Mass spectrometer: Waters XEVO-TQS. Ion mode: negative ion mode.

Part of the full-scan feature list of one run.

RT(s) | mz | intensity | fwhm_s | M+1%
42 | 158.575 | 2.4e6 | 63 | -
42 | 88.918 | 2.1e6 | 50 | -
45 | 158.960 | 3.8e6 | 18 | -
45 | 136.872 | 2.6e6 | 47 | -
45 | 121.250 | 2.5e6 | 40 | -
45 | 134.759 | 2.3e6 | 34 | -
45 | 121.122 | 1.8e6 | 37 | -
47 | 140.457 | 2.6e6 | 50 | -
47 | 136.168 | 1.7e6 | 21 | -
50 | 136.616 | 2.5e6 | 40 | -
50 | 151.725 | 2.0e6 | 53 | -
50 | 156.911 | 1.9e6 | 34 | -
53 | 173.172 | 2.0e6 | 45 | -
53 | 268.754 | 1.8e6 | 53 | -
55 | 171.316 | 3.3e6 | 29 | -
55 | 158.639 | 2.9e6 | 40 | -
55 | 146.667 | 2.6e6 | 21 | -
55 | 135.015 | 2.4e6 | 34 | -
55 | 171.188 | 2.0e6 | 16 | -
55 | 61.451 | 1.7e6 | 34 | -
55 | 135.719 | 1.7e6 | 34 | -
58 | 282.582 | 2.2e6 | 37 | -
58 | 137.128 | 2.1e6 | 69 | -
58 | 478.851 | 1.9e6 | 18 | -
61 | 227.078 | 1.8e6 | 16 | -
63 | 451.710 | 2.3e6 | 37 | -
63 | 92.631 | 2.1e6 | 32 | -
63 | 92.695 | 2.1e6 | 47 | -
63 | 268.818 | 1.9e6 | 18 | -
63 | 93.272 | 1.9e6 | 47 | -
63 | 281.237 | 1.8e6 | 21 | -
66 | 171.124 | 2.3e6 | 32 | -
66 | 120.930 | 1.7e6 | 105 | -
69 | 114.528 | 3.0e6 | 55 | -
69 | 478.915 | 2.1e6 | 82 | -
69 | 152.173 | 1.8e6 | 121 | -
69 | 120.994 | 1.7e6 | 34 | -
71 | 117.217 | 2.0e6 | 21 | -
71 | 479.043 | 1.8e6 | 95 | -
74 | 147.115 | 2.2e6 | 69 | -
